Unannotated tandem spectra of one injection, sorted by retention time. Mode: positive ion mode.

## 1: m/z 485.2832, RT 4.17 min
- 95.052|0.012
- 104.075|0.022
- 107.054|0.020
- 109.070|0.013
- 119.055|0.011
- 121.072|0.015
- 135.089|0.026
- 137.032|0.182
- 161.108|0.011
- 175.051|0.026
- 189.069|0.012
- 411.209|0.030
- 483.267|0.061
- 485.283|1.000

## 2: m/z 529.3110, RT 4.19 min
- 137.032|0.016
- 243.116|0.007
- 451.275|0.010
- 469.288|0.337
- 470.291|0.102
- 471.294|0.015
- 485.253|0.020
- 486.256|0.007
- 527.294|0.013
- 529.310|1.000

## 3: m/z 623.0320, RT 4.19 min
- 289.929|0.058
- 331.942|0.090
- 351.950|0.059
- 393.963|0.147
- 413.969|0.111
- 415.965|0.102
- 455.982|0.136
- 457.978|0.043
- 475.989|0.188
- 477.984|0.331
- 540.003|0.791
- 541.006|0.075
- 558.014|0.248
- 623.031|1.000

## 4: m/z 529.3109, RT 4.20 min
- 137.033|0.018
- 243.115|0.011
- 349.194|0.010
- 451.277|0.011
- 469.288|0.390
- 470.291|0.119
- 471.295|0.018
- 485.253|0.018
- 527.293|0.014
- 529.311|1.000

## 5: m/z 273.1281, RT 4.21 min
- 81.034|0.108
- 93.036|0.118
- 95.052|0.104
- 98.941|0.103
- 107.053|0.092
- 119.056|0.090
- 137.032|1.000
- 138.035|0.099
- 159.091|0.089
- 175.053|0.103
- 225.105|0.141
- 227.079|0.098
- 234.109|0.151
- 243.112|0.092

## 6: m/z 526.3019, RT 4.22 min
- 137.032|0.053
- 243.116|0.045
- 252.121|0.030
- 349.194|0.035
- 451.278|0.025
- 465.257|0.316
- 466.262|0.094
- 467.269|0.074
- 469.288|1.000
- 470.289|0.228
- 485.255|0.082
- 486.258|0.024
- 511.299|0.020

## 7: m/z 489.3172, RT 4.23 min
- 93.036|0.079
- 107.054|0.092
- 109.069|0.052
- 121.071|0.060
- 135.089|0.149
- 137.032|1.000
- 138.036|0.115
- 147.090|0.061
- 149.033|0.069
- 163.050|0.046
- 175.052|0.124
- 177.068|0.054
- 189.069|0.072
- 486.285|0.065

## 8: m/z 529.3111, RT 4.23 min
- 331.186|0.012
- 349.195|0.041
- 465.254|0.010
- 466.259|0.043
- 467.264|0.045
- 468.273|0.013
- 469.288|0.334
- 470.291|0.095
- 471.291|0.022
- 471.340|0.036
- 485.254|0.015
- 526.281|0.103
- 527.289|0.095
- 529.310|1.000

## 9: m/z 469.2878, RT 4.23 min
- 107.056|0.020
- 121.075|0.021
- 128.115|0.071
- 137.032|0.084
- 149.106|0.023
- 179.047|0.030
- 189.071|0.023
- 194.106|0.046
- 228.097|0.020
- 262.177|0.028
- 333.228|0.113
- 339.129|0.020
- 467.274|0.087
- 469.288|1.000

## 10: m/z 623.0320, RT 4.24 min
- 289.929|0.050
- 331.942|0.077
- 351.950|0.054
- 393.963|0.152
- 413.969|0.100
- 415.965|0.101
- 455.984|0.139
- 457.978|0.050
- 475.989|0.154
- 477.985|0.272
- 540.004|0.737
- 541.004|0.084
- 558.013|0.237
- 623.032|1.000

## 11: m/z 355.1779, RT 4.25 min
- 105.038|0.036
- 119.056|0.040
- 130.972|0.119
- 131.058|0.034
- 133.073|0.034
- 145.076|0.039
- 148.985|0.074
- 203.004|0.044
- 219.000|0.038
- 293.040|0.064
- 311.055|0.058
- 315.152|0.049
- 353.161|0.057
- 355.178|1.000

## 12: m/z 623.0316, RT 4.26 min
- 289.928|0.053
- 331.943|0.076
- 351.950|0.068
- 393.963|0.183
- 413.971|0.109
- 415.967|0.094
- 455.983|0.157
- 457.977|0.050
- 475.989|0.165
- 477.985|0.312
- 540.004|0.823
- 541.006|0.095
- 558.015|0.252
- 623.032|1.000

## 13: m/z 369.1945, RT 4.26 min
- 93.036|0.023
- 107.055|0.030
- 123.089|0.037
- 133.073|0.043
- 137.032|0.025
- 143.056|0.021
- 151.086|0.093
- 159.091|0.027
- 161.072|0.036
- 179.085|0.030
- 351.180|0.032
- 353.199|0.105
- 367.177|0.025
- 369.194|1.000

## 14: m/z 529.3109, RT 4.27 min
- 156.011|0.014
- 276.118|0.027
- 293.037|0.017
- 311.056|0.013
- 315.154|0.018
- 357.143|0.025
- 359.173|0.011
- 467.275|0.016
- 469.288|0.212
- 470.290|0.079
- 511.295|0.021
- 526.281|0.016
- 527.295|0.068
- 529.311|1.000

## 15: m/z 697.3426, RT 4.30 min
- 253.178|0.026
- 281.174|0.038
- 299.188|0.060
- 325.202|0.025
- 339.184|0.074
- 363.161|0.111
- 381.195|0.074
- 383.175|1.000
- 384.177|0.188
- 385.187|0.094
- 385.228|0.069
- 535.287|0.079
- 536.288|0.031
- 697.341|0.738

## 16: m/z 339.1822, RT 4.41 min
- 105.038|0.030
- 107.053|0.023
- 117.040|0.017
- 133.074|0.025
- 144.063|0.019
- 145.073|0.015
- 147.090|0.019
- 159.092|0.023
- 169.076|0.017
- 199.126|0.023
- 311.159|0.016
- 321.169|0.019
- 329.167|0.020
- 339.182|1.000

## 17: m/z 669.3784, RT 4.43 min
- 339.182|0.133
- 340.184|0.023
- 353.163|1.000
- 354.166|0.248
- 355.178|0.992
- 356.182|0.171
- 357.192|0.075
- 357.228|0.035
- 653.383|0.022

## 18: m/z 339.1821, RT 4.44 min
- 93.036|0.032
- 105.037|0.041
- 107.055|0.026
- 119.056|0.024
- 131.058|0.028
- 133.073|0.026
- 135.088|0.022
- 147.091|0.020
- 185.074|0.022
- 211.044|0.018
- 299.187|0.018
- 321.170|0.019
- 337.157|0.022
- 339.182|1.000

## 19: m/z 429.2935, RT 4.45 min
- 95.053|0.082
- 107.053|0.082
- 121.072|0.091
- 137.032|1.000
- 138.035|0.084
- 175.051|0.258
- 177.067|0.070
- 189.068|0.131
- 189.141|0.062
- 201.069|0.084
- 203.085|0.062
- 215.085|0.140
- 229.104|0.062
- 427.205|0.073

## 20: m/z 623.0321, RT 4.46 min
- 289.929|0.044
- 331.942|0.093
- 351.950|0.070
- 393.963|0.158
- 413.970|0.096
- 415.965|0.110
- 455.982|0.171
- 457.980|0.047
- 475.989|0.150
- 477.985|0.344
- 540.004|0.824
- 541.006|0.094
- 558.014|0.244
- 623.032|1.000

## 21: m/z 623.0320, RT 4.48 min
- 331.942|0.072
- 351.951|0.060
- 353.945|0.045
- 393.964|0.148
- 413.969|0.098
- 415.965|0.106
- 455.982|0.132
- 457.979|0.053
- 475.989|0.152
- 477.984|0.293
- 540.004|0.741
- 541.007|0.087
- 558.015|0.235
- 623.032|1.000

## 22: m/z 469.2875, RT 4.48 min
- 105.037|0.008
- 109.032|0.007
- 135.089|0.007
- 145.076|0.010
- 331.212|0.011
- 333.225|0.006
- 339.184|0.009
- 355.149|0.006
- 367.217|0.012
- 373.166|0.007
- 395.211|0.018
- 401.211|0.005
- 467.271|0.134
- 469.287|1.000

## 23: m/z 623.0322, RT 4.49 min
- 289.929|0.057
- 331.943|0.098
- 351.951|0.062
- 393.963|0.198
- 413.970|0.125
- 415.966|0.109
- 455.983|0.178
- 457.979|0.066
- 475.990|0.178
- 477.985|0.317
- 540.004|0.834
- 541.006|0.094
- 558.014|0.267
- 623.032|1.000

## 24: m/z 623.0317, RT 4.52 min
- 289.929|0.052
- 331.944|0.089
- 351.949|0.073
- 393.963|0.182
- 413.970|0.115
- 415.966|0.127
- 455.983|0.164
- 457.978|0.048
- 475.990|0.172
- 477.984|0.321
- 540.004|0.834
- 541.007|0.092
- 558.016|0.270
- 623.032|1.000

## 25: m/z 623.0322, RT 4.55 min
- 289.930|0.062
- 331.943|0.077
- 351.951|0.060
- 393.963|0.184
- 413.971|0.100
- 415.965|0.111
- 455.982|0.159
- 457.980|0.049
- 475.991|0.173
- 477.986|0.320
- 540.004|0.783
- 541.007|0.081
- 558.015|0.278
- 623.032|1.000

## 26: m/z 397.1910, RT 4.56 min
- 119.055|0.126
- 131.056|0.204
- 133.073|0.184
- 145.074|0.199
- 159.091|0.123
- 161.072|0.119
- 193.136|0.107
- 282.265|0.113
- 337.166|0.468
- 339.181|0.957
- 341.197|0.229
- 355.179|0.496
- 356.181|0.202
- 397.192|1.000

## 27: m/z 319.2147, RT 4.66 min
- 105.038|0.822
- 107.054|0.767
- 119.056|0.913
- 121.071|0.654
- 131.057|0.776
- 133.073|0.831
- 143.059|0.901
- 145.075|1.000
- 147.090|0.743
- 157.076|0.656
- 159.091|0.781
- 163.087|0.734
- 171.092|0.752
- 301.203|0.752

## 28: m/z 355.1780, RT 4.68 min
- 81.032|0.016
- 105.037|0.022
- 109.071|0.019
- 119.055|0.020
- 145.074|0.020
- 171.095|0.018
- 183.094|0.017
- 195.096|0.024
- 251.159|0.017
- 253.180|0.016
- 331.181|0.021
- 339.189|0.018
- 353.163|0.021
- 355.178|1.000

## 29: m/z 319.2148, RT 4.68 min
- 105.038|0.962
- 107.053|0.848
- 119.055|0.992
- 121.071|0.685
- 131.057|0.633
- 133.073|0.856
- 143.059|0.789
- 145.074|1.000
- 147.090|0.829
- 157.075|0.870
- 159.092|0.827
- 163.087|0.662
- 171.093|0.772
- 301.203|0.811

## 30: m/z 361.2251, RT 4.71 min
- 105.038|0.022
- 119.055|0.015
- 121.072|0.026
- 143.058|0.014
- 145.073|0.032
- 155.061|0.021
- 157.075|0.015
- 159.092|0.018
- 169.075|0.014
- 197.111|0.064
- 215.123|0.020
- 301.200|0.534
- 302.205|0.072
- 361.225|1.000

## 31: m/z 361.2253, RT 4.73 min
- 93.035|0.019
- 119.056|0.020
- 131.056|0.020
- 143.057|0.028
- 155.059|0.025
- 157.075|0.025
- 169.077|0.022
- 197.110|0.031
- 198.116|0.020
- 215.125|0.026
- 301.200|0.548
- 302.204|0.085
- 359.207|0.020
- 361.225|1.000

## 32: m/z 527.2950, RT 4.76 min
- 242.106|0.010
- 347.178|0.008
- 467.272|0.319
- 468.275|0.095
- 469.278|0.015
- 527.295|1.000

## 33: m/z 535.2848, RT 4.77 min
- 95.054|0.030
- 119.056|0.027
- 135.089|0.049
- 137.032|0.097
- 185.019|0.026
- 232.084|0.028
- 241.085|0.043
- 345.141|0.035
- 346.143|0.039
- 363.152|0.199
- 364.158|0.057
- 481.200|0.030
- 499.210|0.031
- 535.285|1.000

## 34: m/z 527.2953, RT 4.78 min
- 233.102|0.014
- 242.108|0.027
- 347.179|0.029
- 467.272|0.388
- 468.275|0.117
- 469.280|0.019
- 527.295|1.000

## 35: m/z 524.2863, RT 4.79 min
- 137.032|0.028
- 233.101|0.043
- 242.107|0.102
- 251.113|0.041
- 272.121|0.024
- 347.180|0.117
- 348.184|0.020
- 464.264|0.021
- 467.272|1.000
- 468.276|0.173

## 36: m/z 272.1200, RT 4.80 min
- 95.051|0.037
- 98.943|0.055
- 107.054|0.046
- 135.089|0.051
- 137.033|0.047
- 169.082|0.049
- 174.075|0.052
- 183.080|0.038
- 186.199|0.179
- 200.076|0.034
- 209.080|0.038
- 233.102|0.096
- 242.107|0.065
- 270.301|1.000

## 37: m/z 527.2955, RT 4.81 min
- 242.108|0.008
- 347.179|0.009
- 467.272|0.374
- 468.275|0.107
- 469.277|0.019
- 527.295|1.000

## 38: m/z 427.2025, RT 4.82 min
- 93.035|0.048
- 143.059|0.045
- 147.091|0.051
- 157.074|0.047
- 159.092|0.056
- 171.093|0.052
- 203.081|0.043
- 211.126|0.081
- 239.161|0.051
- 267.159|0.057
- 367.179|1.000
- 368.181|0.246
- 369.193|0.098
- 427.202|0.883

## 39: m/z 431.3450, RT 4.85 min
- 95.053|0.282
- 108.016|0.362
- 112.081|0.672
- 133.071|0.325
- 135.089|0.316
- 145.075|0.625
- 147.089|0.249
- 157.075|0.315
- 159.092|0.491
- 350.294|0.602
- 368.304|1.000
- 369.308|0.244
- 395.325|0.409
- 429.214|0.759

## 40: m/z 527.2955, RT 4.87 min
- 465.259|0.015
- 467.272|0.276
- 468.275|0.107
- 469.278|0.014
- 487.369|0.008
- 509.286|0.006
- 524.388|0.008
- 525.278|0.048
- 527.295|1.000

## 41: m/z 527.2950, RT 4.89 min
- 467.272|0.261
- 468.275|0.084
- 469.278|0.016
- 525.281|0.010
- 527.295|1.000

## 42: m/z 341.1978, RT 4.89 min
- 93.036|0.058
- 105.037|0.050
- 119.057|0.057
- 131.058|0.073
- 145.074|0.058
- 159.090|0.043
- 169.078|0.038
- 181.095|0.041
- 181.971|0.042
- 185.109|0.044
- 195.096|0.047
- 325.203|0.131
- 339.183|0.238
- 341.198|1.000

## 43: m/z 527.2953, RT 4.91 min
- 467.272|0.302
- 468.275|0.093
- 469.279|0.014
- 525.283|0.006
- 527.295|1.000

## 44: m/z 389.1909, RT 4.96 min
- 84.924|0.145
- 107.054|0.037
- 133.074|0.031
- 135.088|0.054
- 147.091|0.050
- 325.173|0.081
- 331.184|0.050
- 343.183|0.201
- 344.188|0.043
- 361.196|0.035
- 371.180|1.000
- 372.183|0.192
- 373.186|0.049
- 389.191|0.131

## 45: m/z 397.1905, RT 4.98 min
- 107.053|0.018
- 145.075|0.021
- 161.036|0.013
- 173.109|0.014
- 209.115|0.019
- 293.176|0.013
- 327.218|0.073
- 328.221|0.021
- 337.166|0.367
- 338.171|0.056
- 339.181|0.049
- 355.175|0.014
- 395.174|0.013
- 397.190|1.000

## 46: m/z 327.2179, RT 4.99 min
- 105.037|0.153
- 107.054|0.172
- 119.054|0.294
- 121.072|0.124
- 133.073|0.141
- 143.059|0.125
- 145.073|0.165
- 147.090|0.335
- 157.075|0.173
- 159.092|0.132
- 161.107|0.140
- 199.126|0.173
- 213.144|0.127
- 327.217|1.000

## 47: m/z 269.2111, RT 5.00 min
- 119.055|0.675
- 131.058|0.550
- 133.072|0.496
- 143.058|0.521
- 145.074|1.000
- 147.091|0.598
- 157.075|0.966
- 159.092|0.880
- 171.093|0.875
- 173.109|0.587
- 185.109|0.591
- 199.127|0.865
- 213.143|0.873
- 269.211|0.730

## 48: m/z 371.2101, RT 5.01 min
- 84.994|0.041
- 95.052|0.043
- 105.037|0.047
- 107.056|0.037
- 119.053|0.040
- 123.086|0.045
- 161.109|0.044
- 209.111|0.041
- 211.128|0.038
- 253.177|0.050
- 297.975|0.057
- 313.203|0.044
- 369.194|0.483
- 371.210|1.000

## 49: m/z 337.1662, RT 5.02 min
- 93.036|0.027
- 105.040|0.030
- 107.053|0.043
- 119.055|0.038
- 121.033|0.019
- 125.067|0.017
- 133.075|0.024
- 147.090|0.019
- 149.108|0.019
- 157.075|0.017
- 173.111|0.021
- 191.120|0.018
- 279.098|0.018
- 337.166|1.000

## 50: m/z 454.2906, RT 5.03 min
- 94.006|0.029
- 152.043|0.068
- 178.110|0.065
- 191.120|0.045
- 236.145|0.048
- 290.245|0.035
- 319.247|0.063
- 320.208|0.024
- 374.293|0.042
- 390.290|1.000
- 391.294|0.298
- 392.302|0.049
- 439.266|0.053
- 454.290|0.673

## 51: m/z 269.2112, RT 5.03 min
- 105.038|0.385
- 119.055|0.480
- 131.058|0.421
- 133.074|0.392
- 143.058|0.658
- 157.075|0.970
- 159.092|0.665
- 169.077|0.391
- 171.094|1.000
- 173.110|0.625
- 185.110|0.688
- 199.128|0.489
- 211.128|0.531
- 269.211|0.844

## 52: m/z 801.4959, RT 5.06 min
- 339.183|0.015
- 340.186|0.006
- 415.352|0.009
- 427.201|0.008
- 437.329|0.006
- 483.270|0.009
- 485.283|0.238
- 486.286|0.074
- 487.292|0.013
- 757.503|0.006
- 783.483|0.009
- 784.482|0.006
- 799.481|0.039
- 801.496|1.000

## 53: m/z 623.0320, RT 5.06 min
- 289.930|0.066
- 331.942|0.092
- 351.950|0.065
- 393.962|0.178
- 413.969|0.104
- 415.965|0.091
- 455.982|0.158
- 457.979|0.054
- 475.989|0.175
- 477.985|0.330
- 540.004|0.849
- 541.006|0.098
- 558.015|0.273
- 623.031|1.000

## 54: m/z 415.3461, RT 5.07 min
- 70.027|0.209
- 97.043|0.037
- 113.040|0.039
- 115.056|1.000
- 116.040|0.393
- 133.069|0.086
- 141.039|0.045
- 158.056|0.061
- 361.312|0.055
- 379.323|0.084
- 380.308|0.086
- 397.334|0.051
- 398.319|0.082
- 415.345|0.053

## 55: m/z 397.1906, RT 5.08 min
- 115.057|0.009
- 133.074|0.005
- 159.093|0.006
- 293.174|0.013
- 337.166|0.245
- 338.170|0.053
- 339.178|0.017
- 355.177|0.009
- 356.181|0.005
- 397.190|1.000

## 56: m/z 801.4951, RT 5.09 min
- 339.184|0.024
- 397.190|0.052
- 427.204|0.042
- 429.220|0.033
- 467.271|0.030
- 468.276|0.022
- 483.267|0.029
- 485.283|0.358
- 486.286|0.098
- 487.293|0.035
- 783.487|0.022
- 784.485|0.018
- 799.475|0.124
- 801.495|1.000

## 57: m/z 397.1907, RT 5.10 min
- 105.039|0.029
- 107.055|0.017
- 133.074|0.021
- 145.077|0.016
- 159.094|0.015
- 169.079|0.020
- 217.079|0.024
- 327.220|0.042
- 337.168|0.285
- 338.172|0.032
- 339.182|0.162
- 340.185|0.033
- 355.176|0.058
- 397.191|1.000

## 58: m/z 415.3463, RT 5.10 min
- 70.027|0.281
- 97.042|0.053
- 115.056|1.000
- 116.040|0.368
- 133.069|0.121
- 141.039|0.047
- 158.056|0.079
- 336.317|0.051
- 361.310|0.076
- 379.322|0.130
- 380.307|0.101
- 397.336|0.086
- 398.319|0.080
- 415.342|0.073

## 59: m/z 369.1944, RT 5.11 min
- 95.052|0.011
- 107.056|0.014
- 121.072|0.014
- 135.087|0.012
- 145.032|0.010
- 145.074|0.015
- 149.108|0.009
- 175.126|0.009
- 181.102|0.010
- 187.122|0.012
- 253.177|0.013
- 359.182|0.010
- 367.180|0.018
- 369.194|1.000

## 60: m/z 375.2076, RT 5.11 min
- 119.054|0.413
- 145.074|0.512
- 157.076|0.597
- 159.091|0.558
- 169.077|1.000
- 171.093|0.430
- 183.095|0.693
- 185.110|0.516
- 187.090|0.419
- 211.129|0.882
- 239.161|0.768
- 249.146|0.481
- 267.159|0.855
- 285.170|0.663

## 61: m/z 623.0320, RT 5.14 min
- 289.930|0.040
- 327.219|0.074
- 331.944|0.084
- 351.951|0.054
- 393.962|0.175
- 413.972|0.089
- 415.966|0.096
- 455.982|0.130
- 475.990|0.172
- 477.984|0.327
- 540.004|0.807
- 541.008|0.095
- 558.016|0.252
- 623.032|1.000

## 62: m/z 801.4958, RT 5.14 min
- 327.221|0.024
- 339.182|0.025
- 467.274|0.058
- 468.285|0.044
- 469.287|0.022
- 483.268|0.057
- 484.270|0.020
- 485.283|0.389
- 486.288|0.119
- 487.289|0.032
- 783.487|0.055
- 784.493|0.023
- 799.476|0.142
- 801.495|1.000

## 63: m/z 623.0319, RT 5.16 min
- 327.218|0.053
- 331.943|0.094
- 351.950|0.067
- 393.963|0.152
- 413.970|0.116
- 415.966|0.105
- 455.983|0.153
- 457.978|0.050
- 475.989|0.161
- 477.986|0.294
- 540.004|0.809
- 541.007|0.087
- 558.015|0.239
- 623.032|1.000

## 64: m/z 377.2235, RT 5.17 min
- 145.074|0.508
- 155.059|0.356
- 157.078|0.437
- 159.092|0.513
- 169.078|0.900
- 171.093|0.344
- 183.094|0.488
- 187.090|0.439
- 197.111|0.463
- 211.128|0.620
- 239.162|0.792
- 249.148|0.518
- 267.159|0.878
- 285.172|1.000

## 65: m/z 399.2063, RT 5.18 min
- 119.055|0.009
- 157.076|0.006
- 337.170|0.009
- 338.167|0.005
- 339.182|0.030
- 397.190|0.028
- 399.207|1.000

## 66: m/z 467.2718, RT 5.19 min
- 171.018|0.008
- 194.105|0.068
- 195.110|0.005
- 203.121|0.007
- 262.175|0.031
- 263.175|0.007
- 319.212|0.140
- 320.217|0.025
- 331.214|0.007
- 465.255|0.006
- 467.272|1.000

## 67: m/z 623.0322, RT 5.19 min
- 289.931|0.053
- 331.942|0.094
- 351.951|0.067
- 393.963|0.187
- 413.971|0.101
- 415.965|0.099
- 455.982|0.167
- 457.978|0.053
- 475.989|0.176
- 477.985|0.305
- 540.004|0.851
- 541.006|0.086
- 558.015|0.269
- 623.032|1.000

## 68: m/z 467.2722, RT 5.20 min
- 125.026|0.005
- 126.036|0.011
- 137.032|0.007
- 171.019|0.008
- 194.107|0.093
- 195.111|0.007
- 203.119|0.010
- 262.174|0.027
- 319.212|0.163
- 320.217|0.032
- 331.214|0.008
- 465.256|0.011
- 467.272|1.000

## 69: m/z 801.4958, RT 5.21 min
- 339.183|0.015
- 467.272|0.011
- 468.276|0.007
- 483.267|0.011
- 485.284|0.210
- 486.287|0.070
- 487.289|0.015
- 783.484|0.009
- 784.486|0.006
- 799.480|0.034
- 801.496|1.000

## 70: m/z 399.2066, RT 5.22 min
- 107.056|0.008
- 109.070|0.009
- 131.056|0.010
- 145.080|0.009
- 157.077|0.009
- 221.114|0.008
- 296.282|0.014
- 329.189|0.011
- 337.164|0.021
- 339.183|0.110
- 340.182|0.011
- 341.197|0.010
- 397.192|0.057
- 399.206|1.000

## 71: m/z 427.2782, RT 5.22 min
- 107.051|0.393
- 119.055|0.305
- 130.034|0.580
- 131.059|0.324
- 133.073|0.296
- 135.090|0.223
- 137.032|0.973
- 147.060|0.624
- 147.087|0.239
- 149.106|0.340
- 159.087|0.320
- 352.274|0.366
- 369.197|1.000
- 370.199|0.254

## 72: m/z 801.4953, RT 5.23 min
- 339.182|0.016
- 399.207|0.007
- 467.273|0.008
- 468.280|0.007
- 483.269|0.012
- 485.284|0.308
- 486.287|0.086
- 487.292|0.015
- 783.484|0.014
- 784.487|0.007
- 799.482|0.028
- 801.496|1.000

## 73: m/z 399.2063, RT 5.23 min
- 337.166|0.023
- 339.182|0.221
- 340.186|0.044
- 341.191|0.010
- 397.190|0.055
- 399.206|1.000

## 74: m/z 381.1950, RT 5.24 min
- 93.035|0.073
- 95.052|0.073
- 105.038|0.128
- 109.070|0.116
- 131.057|0.092
- 143.057|0.080
- 157.076|0.111
- 159.093|0.086
- 171.093|0.110
- 183.093|0.078
- 197.111|0.125
- 253.178|0.083
- 339.181|0.078
- 381.195|1.000

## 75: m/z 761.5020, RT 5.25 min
- 175.052|0.200
- 381.194|0.245
- 382.198|0.220
- 383.207|0.105
- 385.226|0.115
- 387.210|0.083
- 387.241|0.124
- 396.198|0.164
- 396.700|0.095
- 399.207|1.000
- 400.210|0.808
- 401.212|0.179
- 433.232|0.103
- 707.471|0.094

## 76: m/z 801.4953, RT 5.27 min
- 339.182|0.015
- 399.206|0.006
- 409.225|0.006
- 467.274|0.007
- 468.280|0.010
- 485.284|0.278
- 486.287|0.083
- 487.290|0.015
- 783.484|0.019
- 784.488|0.010
- 799.479|0.008
- 801.496|1.000

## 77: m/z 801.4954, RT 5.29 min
- 339.183|0.014
- 467.272|0.009
- 468.278|0.013
- 485.284|0.298
- 486.288|0.093
- 487.291|0.015
- 783.485|0.029
- 784.490|0.014
- 799.479|0.008
- 801.495|1.000

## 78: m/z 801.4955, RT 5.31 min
- 339.182|0.012
- 467.271|0.011
- 468.280|0.017
- 469.285|0.007
- 485.284|0.313
- 486.288|0.094
- 487.289|0.018
- 783.486|0.032
- 784.487|0.018
- 799.477|0.014
- 801.495|1.000

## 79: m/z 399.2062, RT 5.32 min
- 109.069|0.007
- 157.077|0.009
- 309.141|0.009
- 327.151|0.016
- 337.167|0.022
- 338.170|0.021
- 339.183|0.223
- 340.185|0.045
- 341.186|0.010
- 345.162|0.007
- 357.196|0.008
- 371.147|0.010
- 389.156|0.009
- 399.206|1.000

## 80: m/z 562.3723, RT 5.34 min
- 86.060|0.016
- 104.075|0.593
- 105.079|0.042
- 132.074|0.187
- 133.076|0.023
- 242.107|0.035
- 251.112|0.024
- 260.120|0.014
- 347.177|0.017
- 400.220|0.033
- 400.720|0.014
- 409.224|0.038
- 409.724|0.014
- 562.372|1.000

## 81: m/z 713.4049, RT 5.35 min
- 337.167|0.389
- 338.170|0.094
- 339.181|0.057
- 397.192|0.031
- 399.146|0.023
- 399.207|1.000
- 400.211|0.257
- 401.216|0.042

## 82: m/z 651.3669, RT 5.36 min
- 337.167|1.000
- 338.170|0.208
- 339.182|0.222
- 340.184|0.032
- 611.407|0.075

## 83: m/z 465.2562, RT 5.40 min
- 192.091|0.054
- 245.135|0.094
- 260.158|0.044
- 317.196|0.210
- 325.263|0.056
- 339.279|0.049
- 365.200|0.139
- 366.199|0.041
- 393.196|0.438
- 394.198|0.116
- 401.235|0.048
- 419.246|0.381
- 420.248|0.127
- 465.256|1.000

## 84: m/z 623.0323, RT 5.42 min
- 289.929|0.045
- 331.942|0.081
- 351.949|0.066
- 393.963|0.174
- 413.971|0.122
- 415.966|0.101
- 455.983|0.148
- 457.977|0.052
- 475.989|0.165
- 477.985|0.328
- 540.004|0.816
- 541.006|0.090
- 558.015|0.262
- 623.032|1.000

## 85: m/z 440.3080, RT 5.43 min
- 95.052|0.021
- 98.952|0.034
- 154.984|0.050
- 266.269|1.000
- 267.272|0.203
- 284.281|0.257
- 285.284|0.049
- 364.252|0.052
- 374.292|0.048
- 381.197|0.024
- 383.209|0.029
- 420.277|0.049
- 421.286|0.022
- 438.291|0.065

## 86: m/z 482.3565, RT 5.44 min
- 86.061|0.138
- 104.075|1.000
- 105.078|0.068
- 124.971|0.274
- 166.038|0.045
- 184.051|0.941
- 185.055|0.040
- 482.356|0.672

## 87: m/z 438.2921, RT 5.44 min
- 104.074|0.023
- 144.054|0.124
- 154.985|0.058
- 266.269|1.000
- 267.272|0.214
- 284.281|0.233
- 285.283|0.063
- 364.253|0.050
- 381.194|0.051
- 399.205|0.024
- 420.278|0.058
- 435.262|0.023
- 436.278|0.023
- 438.293|0.083

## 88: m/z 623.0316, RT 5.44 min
- 289.930|0.045
- 331.944|0.091
- 351.950|0.067
- 393.962|0.180
- 413.970|0.116
- 415.965|0.121
- 455.982|0.178
- 457.978|0.057
- 475.989|0.208
- 477.985|0.338
- 540.004|0.933
- 541.008|0.099
- 558.015|0.304
- 623.031|1.000

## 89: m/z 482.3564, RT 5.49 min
- 86.061|0.128
- 104.075|1.000
- 105.078|0.066
- 124.970|0.257
- 166.039|0.032
- 184.051|0.816
- 185.054|0.052
- 420.301|0.031
- 424.280|0.049
- 482.356|0.508

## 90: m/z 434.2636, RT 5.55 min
- 130.001|0.052
- 144.054|0.057
- 152.043|0.036
- 166.060|0.153
- 234.129|0.194
- 235.131|0.044
- 302.196|0.080
- 303.202|0.014
- 370.262|0.425
- 371.266|0.117
- 372.266|0.016
- 419.238|0.042
- 431.236|0.015
- 434.264|1.000

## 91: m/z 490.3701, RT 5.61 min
- 86.061|0.018
- 104.075|0.587
- 105.078|0.027
- 132.073|0.201
- 133.076|0.014
- 490.370|1.000

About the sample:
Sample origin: Sarcophyton glaucum
MS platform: maXis
Preparation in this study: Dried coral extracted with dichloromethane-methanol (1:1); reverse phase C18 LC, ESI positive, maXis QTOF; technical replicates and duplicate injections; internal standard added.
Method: C18 reverse phase, ESI positive, maXis
Material: soft coral crude extract
Latitude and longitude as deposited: 7.70 N, 134.56 E
Extract: dichloromethane-methanol (1:1)
Strain: S. glaucum clade F
Dataset: Sarcophyton coral samples from Palau
Repository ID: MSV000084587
